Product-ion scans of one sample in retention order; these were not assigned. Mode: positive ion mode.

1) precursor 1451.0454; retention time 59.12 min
     Ion m/z        Abund
-------------------------
   1390.8064           19
    969.9136           15
    749.6743           32
    748.6876           38
    747.6268           51
    746.6757           61
    705.6754           30
    704.7107           35
    703.9270           34
    608.6168           18
    607.7065           67
    606.7126          100
    605.6207           95
    563.6976           18

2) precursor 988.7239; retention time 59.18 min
     Ion m/z        Abund
-------------------------
    971.8067           20
    970.8897          100
    929.7858           10
    928.6746           10
    905.8558           16
    888.6226           22
    826.5575           10
    810.6688            9
    808.8804           29
    704.4345           10
    664.7997           17
    646.6927           60
    628.6724           10
    379.2416           11

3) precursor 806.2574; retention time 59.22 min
     Ion m/z        Abund
-------------------------
    313.0947            3
    312.0985            2
    311.0973            6
    239.0753           27
    238.0793           28
    237.0788          100
    184.0728            3
    163.0601            4

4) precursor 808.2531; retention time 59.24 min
     Ion m/z        Abund
-------------------------
    625.5135            9
    624.5656            5
    603.5344            6
    313.0952            6
    311.0969            4
    264.2676           16
    241.0714            6
    240.0766           14
    239.0752           72
    238.0791           49
    237.0787          100
    184.0728           74
    163.0602            4
    146.9815           14

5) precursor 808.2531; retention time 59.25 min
     Ion m/z        Abund
-------------------------
    759.2192          100
    758.1898           25
    749.5880            8
    748.5862            3
    667.6717            3
    666.6648            6
    628.6759            5
    239.0347            8
    238.0414            6
    237.0097           10

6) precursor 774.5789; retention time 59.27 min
     Ion m/z        Abund
-------------------------
    731.5439           41
    651.5865            4
    650.6630            4
    633.6447           62
    632.6433           12
    631.6880            5
    605.6580            4
    414.3135            3
    186.0043            4
    184.9773           16
    184.0151          100

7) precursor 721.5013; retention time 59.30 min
     Ion m/z        Abund
-------------------------
    703.4921            2
    597.5660            3
    580.6859           20
    579.6514            4
    184.9932           16
    183.9888          100

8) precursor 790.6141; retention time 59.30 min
     Ion m/z        Abund
-------------------------
    772.7066            4
    747.7295            2
    605.6232           79
    406.3195           23
    385.3707            7
    186.0294            7
    185.0142           23
    183.9995          100

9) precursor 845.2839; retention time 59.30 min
     Ion m/z        Abund
-------------------------
    786.5458           65
    785.5430           60
    780.1601            6
    662.5562           39
    661.5504           52
    640.5680           21
    639.5685           23
    633.2003            6
    524.9524            8
    386.1179            8
    297.0920            7
    195.1475            6
    184.0726           65
    146.9814          100

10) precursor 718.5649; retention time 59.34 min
     Ion m/z        Abund
-------------------------
    700.5756           27
    699.6271           19
    577.5595           41
    394.2917           13
    393.2786           27
    392.2935           21
    380.2650           41
    379.2825          100
    378.2649           76
    365.2487           10
    341.2675           11
    340.2725           25
    339.2667           19
    183.9807           64

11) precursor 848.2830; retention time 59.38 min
     Ion m/z        Abund
-------------------------
    829.7719           10
    790.7562            8
    789.6067           54
    788.6852           21
    761.7459            8
    747.5468           50
    707.6627           60
    706.6619           22
    705.6566            6
    665.7584           12
    663.7310            7
    649.6113           14
    222.0040           19
    183.9656          100

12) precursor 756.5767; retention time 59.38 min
     Ion m/z        Abund
-------------------------
    697.5160           10
    615.5693            7
    394.2976            9
    393.2950           17
    392.2931           12
    391.3181            4
    365.2947           62
    364.2921          100
    363.2886           55
    295.3178            4
    294.3144            3
    184.0729           10
    146.9815            7
     95.0851            3

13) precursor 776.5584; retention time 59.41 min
     Ion m/z        Abund
-------------------------
    733.5118           44
    635.5351           13
    613.5538            8
    465.2361            6
    414.2733            3
    385.2722            8
    307.2987            4
    185.0764            3
    184.0728          100
    164.0079           20
    145.9973            3
    120.9658            7

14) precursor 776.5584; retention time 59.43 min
     Ion m/z        Abund
-------------------------
    758.6025            3
    734.2258            3
    733.5036          100
    653.6230            7
    635.6184           13
    591.6046           11
    577.5767            4
    483.3120            3
    465.2924            3
    414.2865            9
    392.3068           15
    385.2998            6
    183.9931           22

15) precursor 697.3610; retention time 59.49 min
     Ion m/z        Abund
-------------------------
    680.2320           61
    678.5918            3
    340.0175           31
    323.3247          100
    322.6715            5
    305.2901           19

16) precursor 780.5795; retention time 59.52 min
     Ion m/z        Abund
-------------------------
    762.6689           29
    761.6599           13
    721.6198           23
    639.6510          100
    421.3796           14
    420.3905           10
    418.3864           31
    394.3461           33
    393.3621           76
    392.3764           62
    390.3391           17
    389.3636           14
    388.3842           29
    387.3643           17

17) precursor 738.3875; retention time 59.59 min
     Ion m/z        Abund
-------------------------
    720.6647            4
    695.5598          100
    679.5277            2
    640.4511            3
    615.7236            5
    597.5870            5
    575.5334            3
    414.3914            4
    400.2939            6
    378.3052            9
    296.2993            2
    295.2902           13
    294.2753           14
    266.3154            2

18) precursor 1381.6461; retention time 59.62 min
     Ion m/z        Abund
-------------------------
   1358.0042           31
   1250.5056           25
   1207.0582           31
   1183.1580           33
    975.2823           30
    930.5389           25
    922.0055           25
    751.8934           26
    269.2348           26
    226.8196           30
    184.0726          100
    128.1141           27
    108.0763           28
     92.0781           27

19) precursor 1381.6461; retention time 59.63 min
     Ion m/z        Abund
-------------------------
   1366.4159            4
   1364.0652           10
   1346.1732            5
   1287.1415            4
   1278.6793            5
   1189.7545            4
   1179.2107            6
   1151.9716           10
    815.8190           17
    814.7700          100
    788.8009            5
    726.8179            5
    666.6890            4
    568.6486            6

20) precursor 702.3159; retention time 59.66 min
     Ion m/z        Abund
-------------------------
    684.6904           13
    392.3442            4
    390.3718            5
    364.2914          100
    339.2924           29

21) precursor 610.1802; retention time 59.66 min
     Ion m/z        Abund
-------------------------
    416.0361           12
    401.9844           16
    356.0696          100
    355.0689           75
    286.0094           10
    285.0090           15
    282.0510           16
    281.0503           21
    267.9986           11
    266.9986           16
    222.0843           17
    221.0839           37
    149.0446           17
    147.0654           10

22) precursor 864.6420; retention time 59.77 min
     Ion m/z        Abund
-------------------------
    846.7765            3
    815.3804            2
    805.6564           30
    804.6930           11
    782.6821           25
    777.6567            3
    681.7430            6
    680.6449            2
    679.6827           14
    578.5251            3
    552.5090            2
    184.0067          100

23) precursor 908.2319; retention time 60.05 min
     Ion m/z        Abund
-------------------------
    429.0873           11
    371.1003            5
    359.0276           19
    355.0689          100
    341.0171           40
    299.0608           19
    285.0090           20
    281.0505           40
    266.9986           21
    225.0425            8
    223.0633           20
    207.0319            5
    149.0445            7
    147.0653            3

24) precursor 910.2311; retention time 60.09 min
     Ion m/z        Abund
-------------------------
    504.3413           24
    359.0277           17
    357.0667           59
    356.0698           43
    355.0688          100
    343.0142           22
    342.0175           22
    341.0164           40
    299.0605           20
    285.0092           22
    283.0186           24
    281.0503           48
    266.9984           30
    223.0632           25

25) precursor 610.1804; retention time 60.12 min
     Ion m/z        Abund
-------------------------
    418.9942            3
    415.0361           11
    400.9836           16
    355.0691          100
    344.9757            3
    326.9652            3
    299.0610           11
    285.0092           16
    281.0507           23
    266.9986           16
    239.0947            7
    221.0841           33
    149.0446           12
    147.0654            7

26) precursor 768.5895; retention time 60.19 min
     Ion m/z        Abund
-------------------------
    768.5877           30
    725.5067           10
    710.5159           13
    709.5118          100
    627.5273           39
    605.5490           14
    585.5220           14
    563.5380           27
    379.3196           44
    363.2881           11
    341.3040           11
    184.0729           89
    164.0081           23
    146.9816           30

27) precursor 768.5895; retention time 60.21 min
     Ion m/z        Abund
-------------------------
    750.6959            8
    725.6084           14
    710.2247            4
    709.6070          100
    708.8593            8
    670.6055            6
    627.6683           83
    432.4012            5
    407.3872            4
    406.3651           11
    390.3239           29
    379.3707            8
    378.3530            3
    184.0330            6

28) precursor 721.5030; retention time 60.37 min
     Ion m/z        Abund
-------------------------
    705.5997           10
    704.5928           12
    703.7521            7
    664.6111            3
    663.4631            5
    624.5710            3
    623.6519            3
    598.6581            4
    581.5064            3
    364.2639           17
    359.2575            4
    186.0251            4
    184.9813           18
    183.9734          100

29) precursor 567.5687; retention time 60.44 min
     Ion m/z        Abund
-------------------------
    549.6351           18
    548.6443           81
    329.3842           11
    328.3868          100
    312.3358            7
    311.3260           82

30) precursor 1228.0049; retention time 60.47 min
     Ion m/z        Abund
-------------------------
   1219.4614            5
   1210.0004           16
   1193.0868            7
   1191.8887            5
   1168.3486           11
    852.5250            3
    821.7966            4
    760.7051          100
    623.5760            5
    591.8559            5
    587.6298            3
    578.1753            5
    565.4815            5
    547.4793            4

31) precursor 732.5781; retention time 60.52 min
     Ion m/z        Abund
-------------------------
    714.6993           50
    394.3488           45
    393.3713           81
    392.4050           53
    369.3866           23
    368.3997           33
    367.3773           20
    366.3313           51
    365.3505          100
    364.3702           73
    341.3652           13
    340.3680           18
    339.3568           13
    184.0649           16

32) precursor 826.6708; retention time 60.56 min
     Ion m/z        Abund
-------------------------
    783.5275           10
    685.5515           10
    487.2206            4
    335.3306            3
    222.0129            3
    186.0773            7
    185.0765           19
    184.0728          100
    164.0080            6
    124.9994            3
    120.9658            4

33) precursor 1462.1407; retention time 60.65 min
     Ion m/z        Abund
-------------------------
   1342.2205            7
    982.7616           44
    981.7366           13
    953.6504           12
    732.7524           62
    731.6803          100
    730.6953           39
    713.4125           11
    591.8535            6
    418.4236            8
    393.4183           18
    392.3116           51
    340.3771            7
    339.3814           13

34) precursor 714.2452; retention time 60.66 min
     Ion m/z        Abund
-------------------------
    311.0975            6
    295.3184           19
    294.3152           19
    267.2874            3
    266.2838            4
    237.0790          100
    221.0842            3

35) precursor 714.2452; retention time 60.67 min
     Ion m/z        Abund
-------------------------
    533.1344            3
    459.1537            5
    445.1363            6
    429.0989            2
    385.1058            5
    371.1154           12
    355.0715            8
    311.0883           15
    295.2966           20
    294.3057           17
    267.2171            3
    266.2549            3
    237.0439          100
    207.0177            7

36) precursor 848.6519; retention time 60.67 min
     Ion m/z        Abund
-------------------------
    848.6562           66
    484.3238            2
    185.0766            3
    184.0729          100
    124.9996            8

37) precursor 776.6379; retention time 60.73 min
     Ion m/z        Abund
-------------------------
    776.6337            4
    733.5613            3
    652.6615            5
    185.9578            5
    184.9657           21
    184.0139          100

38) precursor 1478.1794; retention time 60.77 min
     Ion m/z        Abund
-------------------------
   1392.7130           25
   1025.0895           27
    787.4808           30
    774.5526          100
    772.7201           68
    760.7480           23
    748.6475           62
    746.6907           32
    718.6611           40
    706.6167           34
    705.9379           29
    606.6340           23
    605.7590           30
    386.3383           26

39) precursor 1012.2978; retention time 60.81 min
     Ion m/z        Abund
-------------------------
    978.2273           45
    964.0763          100
    504.1115           47
    503.0916           50
    445.1335            9
    430.0376           37
    429.0350           57
    372.1461            8
    371.1206           14
    356.1052           16
    355.0804           42
    341.0766           16
    282.0698           10
    281.0163           29

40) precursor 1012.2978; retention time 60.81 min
     Ion m/z        Abund
-------------------------
    977.1670           31
    963.1057           92
    956.6354            9
    725.1181            8
    519.2430            7
    503.0988           89
    445.1772           18
    429.0951          100
    371.1427           16
    355.0200           44
    341.0532           23
    299.0857            8
    280.9795           34
    266.9826            7

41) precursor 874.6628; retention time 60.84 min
     Ion m/z        Abund
-------------------------
    856.8232            4
    815.6032            7
    814.5097           29
    733.7602            2
    689.7051           26
    564.4818            3
    492.4333            8
    183.9968          100

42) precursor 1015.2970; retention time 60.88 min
     Ion m/z        Abund
-------------------------
    980.2574           33
    966.3233          100
    965.4711           56
    506.1774           30
    505.0707           45
    504.1975           33
    503.1155           28
    432.1347           23
    431.1625           39
    430.0382           30
    429.0340           31
    356.1245           37
    355.1389           38
    281.0531           25

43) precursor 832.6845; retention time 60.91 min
     Ion m/z        Abund
-------------------------
    814.6344           26
    789.5038            9
    773.6533           25
    745.1418           10
    691.6973          100
    647.7119           21
    633.6421           28
    448.3829           28
    447.3827           48
    446.3753           30
    418.3660           25
    415.3549           11
    386.4062           11
    183.9921           25

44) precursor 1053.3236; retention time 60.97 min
     Ion m/z        Abund
-------------------------
   1035.9309           94
   1035.0374           56
   1033.3152           37
   1017.7770           48
    994.8500           41
    993.3773          100
    965.0571           50
    938.0860           28
    891.0423           49
    837.8442           28
    807.9686           30
    668.7016           28
    665.6233           29
    389.1033           27

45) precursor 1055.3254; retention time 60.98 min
     Ion m/z        Abund
-------------------------
   1037.8342           46
   1036.9102           50
   1019.7720          100
   1010.8243           23
    999.6138           17
    998.1168           36
    996.0641           25
    950.8809           16
    892.8943           17
    669.4598           15
    605.6794           15
    587.7329           15
    408.1880           17
    390.1122           15

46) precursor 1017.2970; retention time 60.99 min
     Ion m/z        Abund
-------------------------
    816.5781           28
    691.7025           10
    562.5986           11
    406.0449           12
    388.0309           98
    341.6602           14
    328.9575          100
    325.0382           11
    288.2671           12
    265.0724           11
    252.1225           11
    218.8293           13
    201.2132           12
    144.9645           11

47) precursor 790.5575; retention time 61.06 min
     Ion m/z        Abund
-------------------------
    772.6676            3
    771.6696            5
    747.5759           18
    731.6184            4
    692.4310            3
    649.6623            5
    605.5773           46
    185.9699            7
    184.9549           23
    183.9539          100

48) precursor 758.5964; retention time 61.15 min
     Ion m/z        Abund
-------------------------
    740.7177           16
    617.6782          100
    420.4056            7
    419.3862            9
    395.4055            8
    394.4097           15
    393.3710           13
    392.3652           12
    391.3509           14
    390.3517            9
    366.3473           15
    365.3306           29
    364.3406           23
    184.0257           13

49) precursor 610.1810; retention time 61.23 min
     Ion m/z        Abund
-------------------------
    418.9943            5
    415.0357            9
    400.9836           23
    355.0690          100
    344.9756            4
    326.9648            5
    299.0609           15
    285.0091           29
    281.0506           30
    266.9985           28
    239.0947            9
    221.0840           44
    149.0446           18
    147.0654           11

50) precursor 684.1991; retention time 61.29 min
     Ion m/z        Abund
-------------------------
    429.0877           34
    400.9837           13
    359.0278           46
    355.0691           56
    341.0171          100
    285.0092           12
    281.0506           17
    266.9987           11
    239.0945            9
    225.0424           16
    221.0840           41
    207.0319           12
    149.0446           20
    147.0654           11

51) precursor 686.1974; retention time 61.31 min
     Ion m/z        Abund
-------------------------
    431.0860           42
    361.0256           48
    360.0286           27
    359.0279           46
    357.0671           57
    356.0701           33
    355.0693           49
    343.0150          100
    342.0178           57
    341.0171           92
    225.0428           27
    221.0841           62
    149.0446           37
    147.0654           23

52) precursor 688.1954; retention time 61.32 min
     Ion m/z        Abund
-------------------------
    361.0253           46
    357.0671           27
    345.0128           34
    344.0150           43
    343.0148          100
    342.0175           37
    341.0164           33
    225.0427           23
    223.0800           33
    222.0845           19
    221.0839           38
    151.0413           20
    149.0445           43
    147.0653           26

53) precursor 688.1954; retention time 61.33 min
     Ion m/z        Abund
-------------------------
    433.0705           77
    432.1154           67
    431.1233          100
    430.1357           33
    429.1403           17
    359.0492           10
    358.0567           11
    357.0981           22
    356.1018           10
    355.1086            6
    345.0353            6
    344.0377            8
    343.0302           16
    342.0518            7

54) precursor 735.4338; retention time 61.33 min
     Ion m/z        Abund
-------------------------
    322.0135            9
    185.0766           13
    184.0728          100
    146.9816            8
    123.1165            4
    111.1164            2
    109.1008            4
     97.1006            4
     95.0850            7

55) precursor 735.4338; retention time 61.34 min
     Ion m/z        Abund
-------------------------
    718.4926           28
    717.7506           13
    637.6492           14
    615.6260           10
    611.6212           14
    594.6844           27
    593.6731           20
    592.6786            8
    589.6234           11
    379.3792          100
    361.4241           36
    322.0380           29
    185.0890            6
    184.0269           64

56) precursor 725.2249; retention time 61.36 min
     Ion m/z        Abund
-------------------------
    707.6158           25
    706.6035           12
    689.8954            6
    682.6685           29
    681.5366           38
    666.5759           45
    665.4941            5
    627.7975           12
    601.6694            9
    600.6542           18
    365.3448           46
    364.3085          100
    362.3320           14
    361.2513           30

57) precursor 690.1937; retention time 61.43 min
     Ion m/z        Abund
-------------------------
    433.0837           41
    363.0231           48
    362.0258           34
    361.0260           37
    359.0648           59
    358.0676           41
    357.0667           48
    346.0128           30
    345.0126          100
    344.0146           69
    343.0146           92
    227.0394           26
    223.0803           50
    221.0836           30

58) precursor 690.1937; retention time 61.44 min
     Ion m/z        Abund
-------------------------
    435.1571           43
    434.1611           44
    433.1451          100
    432.1517           48
    431.1543           39
    430.1446            8
    361.1021            5
    360.1243            7
    359.1272           18
    358.1546           12
    357.1320           12
    345.0642           13
    344.0952            9
    343.0842           12

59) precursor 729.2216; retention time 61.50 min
     Ion m/z        Abund
-------------------------
    712.7439            8
    711.6486           48
    710.6163           18
    686.6310           10
    685.7149           43
    670.6609           36
    669.5506           31
    393.3171           12
    392.2896           43
    391.3525           46
    390.2862          100
    364.1453            8
    340.2811           12
    339.3434           14

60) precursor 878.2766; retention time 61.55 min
     Ion m/z        Abund
-------------------------
    829.2466          100
    828.2938           11
    607.1891            6
    533.1743            2
    311.0970            4
    237.0287           22

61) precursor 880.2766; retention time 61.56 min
     Ion m/z        Abund
-------------------------
    313.0948            3
    312.0981            3
    311.0974            7
    239.0755           23
    238.0794           28
    237.0789          100
    163.0602            5

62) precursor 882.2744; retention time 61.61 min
     Ion m/z        Abund
-------------------------
    313.0953            4
    312.0980            3
    311.0978            5
    241.0721            4
    240.0766           12
    239.0755           57
    238.0794           45
    237.0789          100
    207.0683            2
    163.0603            6

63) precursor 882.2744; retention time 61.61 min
     Ion m/z        Abund
-------------------------
    833.2594          100
    832.3931           15
    611.2094            2
    239.0305            6
    238.0525            5
    237.0315            9

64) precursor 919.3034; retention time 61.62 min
     Ion m/z        Abund
-------------------------
    902.5707           19
    901.7537           53
    900.7817           48
    860.6657           33
    859.6232          100
    858.6710           48
    837.8969           38
    836.7395           79
    832.8373           18
    831.6145           19
    734.7258           28
    719.6992           18
    711.6898           28
    589.5791           23

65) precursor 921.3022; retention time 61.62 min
     Ion m/z        Abund
-------------------------
    903.8972           17
    875.7294            9
    862.7320           10
    861.6112           18
    860.6564           36
    839.8028           49
    838.7166          100
    836.7875           35
    835.6900           29
    736.7766           20
    735.7126           37
    518.4056            8
    492.4962           10
    490.5494            9

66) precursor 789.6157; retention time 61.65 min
     Ion m/z        Abund
-------------------------
    771.6897            3
    691.6824            3
    665.7483            3
    664.6735            4
    322.3593            3
    184.9984           12
    184.0137          100

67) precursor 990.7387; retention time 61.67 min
     Ion m/z        Abund
-------------------------
    973.6487           14
    972.8173          100
    958.8608            8
    932.6025            7
    930.5822            9
    901.3819            8
    858.7014            5
    828.1743            5
    811.1234            6
    810.4577           24
    748.7810            6
    648.7436           57
    549.7124            6
    282.2070            6

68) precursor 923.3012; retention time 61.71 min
     Ion m/z        Abund
-------------------------
    905.8643           26
    904.9128           19
    887.8221           24
    864.7012           33
    863.5425          100
    840.6663           19
    838.7640           86
    738.8029           18
    649.6462           17
    632.7061           17
    631.5735           35
    593.5756           22
    589.5206           24
    464.4423           18

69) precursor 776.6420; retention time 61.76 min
     Ion m/z        Abund
-------------------------
    776.6482            5
    652.6334           18
    635.6228            4
    185.9557            5
    184.9448           22
    183.9590          100

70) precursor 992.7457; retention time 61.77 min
     Ion m/z        Abund
-------------------------
    975.7905           42
    974.8560          100
    956.8981           13
    933.5668           38
    932.3777           26
    905.1196           69
    831.1382           31
    810.8136           17
    697.5364           13
    650.8134           19
    649.8398           22
    648.7130           13
    645.6962           14
    635.6956           16

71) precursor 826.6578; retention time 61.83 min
     Ion m/z        Abund
-------------------------
    783.6500            2
    767.5593            4
    766.7169            2
    725.4861            6
    685.7358            4
    627.5518            9
    221.9158            3
    185.9217            3
    184.9176           10
    183.9561          100

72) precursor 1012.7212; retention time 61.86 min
     Ion m/z        Abund
-------------------------
   1012.7247          100
    851.6766            6
    850.6722           15

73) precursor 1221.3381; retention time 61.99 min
     Ion m/z        Abund
-------------------------
   1213.0886           37
   1205.1200           62
   1204.2463           30
   1187.3159          100
   1148.0865           28
   1134.8087           25
   1133.9935           29
   1080.8180           24
   1060.8247           54
    906.1137           61
    881.6839           24
    815.9447           29
    805.3615           24
    505.5443           28

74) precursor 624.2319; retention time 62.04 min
     Ion m/z        Abund
-------------------------
    606.6060            6
    369.1209           12
    355.0690            7
    341.0171            4
    299.0608           14
    295.1025           35
    281.0504           31
    239.0945           21
    225.0424           42
    221.0840          100
    209.0112            5
    207.0318           29
    149.0446           26
    147.0653           16

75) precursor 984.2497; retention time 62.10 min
     Ion m/z        Abund
-------------------------
    967.0560           34
    966.2264           41
    447.1254           65
    446.1617           40
    445.2432           57
    431.1271           44
    429.2755           34
    373.0668           47
    372.2198           55
    371.0560           76
    357.1728           40
    355.1028          100
    341.1073           48
    281.0949           70

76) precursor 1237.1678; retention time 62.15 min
     Ion m/z        Abund
-------------------------
   1221.1833           12
   1220.2865            2
   1205.0940           17
   1204.0253            4
   1203.0439           64
   1189.7400            3
   1189.0775          100
   1115.2090           20
   1114.1254            3
   1101.0947           25
   1100.1034            3
   1099.0822            2
   1027.1349            4
   1013.0811            2

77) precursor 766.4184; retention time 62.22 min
     Ion m/z        Abund
-------------------------
    749.6663            3
    748.7294            4
    724.2400            2
    723.6255          100
    707.5930           51
    668.5973           27
    643.7776            3
    642.7158            2
    641.7495            5
    625.6284           23
    603.7000            3
    428.4417            4
    406.3951            3
    184.0601           11

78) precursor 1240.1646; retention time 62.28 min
     Ion m/z        Abund
-------------------------
   1223.1934           15
   1222.1276            8
   1207.2365           22
   1206.3481            6
   1205.0642           56
   1191.0446          100
   1180.3553            3
   1117.2075           20
   1116.3374            6
   1115.4592            4
   1103.1602           34
   1102.3761            9
   1101.1954            4
   1029.0912            5

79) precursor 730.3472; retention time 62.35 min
     Ion m/z        Abund
-------------------------
    730.3519          100
    523.2487           12
    379.8105           14
    303.9827           13
    247.8508           14
    218.2396           13
    165.0909           15

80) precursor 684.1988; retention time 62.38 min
     Ion m/z        Abund
-------------------------
    475.0019            8
    429.0875           89
    400.9832           13
    397.3664           19
    359.0276           45
    355.0689           79
    341.0169          100
    281.0503           17
    239.0945            9
    225.0424           17
    221.0839           43
    207.0316           10
    149.0445           15
    147.0653            9

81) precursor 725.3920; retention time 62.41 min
     Ion m/z        Abund
-------------------------
    708.3120           40
    707.0438            4
    351.3494          100
    340.0189           21
    333.3575           28

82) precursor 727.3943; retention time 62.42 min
     Ion m/z        Abund
-------------------------
    710.2576           96
    709.1139           14
    708.3438            4
    707.1417            3
    668.7162            3
    364.4492            7
    353.3391           77
    352.3612           50
    351.3560          100
    341.9890           21
    341.0428           15
    340.0475           35
    335.3895           15
    333.3414           36

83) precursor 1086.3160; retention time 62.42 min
     Ion m/z        Abund
-------------------------
   1070.1031           36
   1054.1205           32
   1052.3608           39
   1038.2847          100
   1037.5381           35
    577.2350           12
    504.1486           32
    503.1360           45
    430.1266           36
    429.1592           61
    356.0614           56
    355.0389           77
    341.0371           16
    281.0278           30

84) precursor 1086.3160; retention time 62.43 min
     Ion m/z        Abund
-------------------------
   1069.0671           26
   1052.9264           30
   1051.2429           23
   1037.1385          100
   1036.0746           14
    577.0981           12
    503.0847           59
    445.2007           18
    429.0862           59
    371.0972           15
    355.0302           98
    340.9792           18
    280.9626           29
    267.0032           10

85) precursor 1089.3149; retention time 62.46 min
     Ion m/z        Abund
-------------------------
   1072.1113           52
   1056.1252           40
   1054.1664           45
   1040.3502          100
   1039.5736           38
    505.1207           28
    504.0968           30
    431.0899           25
    430.0856           29
    429.0020           20
    357.0399           30
    356.0430           40
    355.0770           46
    281.0117           20

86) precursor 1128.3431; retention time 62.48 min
     Ion m/z        Abund
-------------------------
   1113.1794           19
   1112.4462           27
   1111.5170           60
   1041.3134          100
   1040.4701           36
   1039.5687           32
   1025.1465           36
    950.9398           31
    941.8414           22
    911.8804           21
    831.9692           20
    603.7457           24
    498.4910           34
    471.8557           20

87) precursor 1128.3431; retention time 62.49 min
     Ion m/z        Abund
-------------------------
   1111.1912           93
   1110.1925           77
   1097.4115           33
   1092.2019           37
   1086.8739           36
   1068.9475           76
   1068.1925           59
   1040.2313          100
   1039.1608           81
   1018.3156           31
   1014.8549           31
    966.2076           86
    965.1359           38
    861.7061           31

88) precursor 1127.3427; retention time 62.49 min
     Ion m/z        Abund
-------------------------
   1110.0693           40
   1108.9342           47
   1090.9139           13
   1040.1290           12
   1038.9657          100
   1011.8979           12
    994.8738           10
    965.1960           44
    839.7698           10
    817.2456           14
    796.6123           14
    764.3937            9
    609.0618           10
    499.3121           15

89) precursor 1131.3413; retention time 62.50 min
     Ion m/z        Abund
-------------------------
   1115.0873           89
   1113.5302           37
   1071.8176           16
   1056.1067           17
   1043.0950           75
   1042.0897           41
   1027.0325           16
    761.5126           19
    685.5389           27
    549.4738           22
    548.3835          100
    520.4641           29
    499.3047           16
    498.5770           16

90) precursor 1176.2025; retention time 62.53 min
     Ion m/z        Abund
-------------------------
   1160.1400           28
   1159.0176            9
   1144.1293           39
   1142.7832            7
   1142.0405           53
   1128.1434          100
   1127.4205           11
   1117.8079            5
   1054.0951           33
   1040.1122           44
   1039.1099            7
    966.1030           19
    965.1459            5
    952.1055           11

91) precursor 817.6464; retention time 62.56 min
     Ion m/z        Abund
-------------------------
    799.8473            3
    774.6759            3
    758.6356            2
    655.6959           59
    654.7987           10
    632.5763            5
    186.1076            3
    184.9938           19
    183.9979          100

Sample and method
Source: Homo sapiens
Mass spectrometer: LTQ Orbitrap Velos
Method: lipidomics, positive mode
Treatment: mock infection
Material: Calu-3 2B4 cells
Time: 7 hours
Data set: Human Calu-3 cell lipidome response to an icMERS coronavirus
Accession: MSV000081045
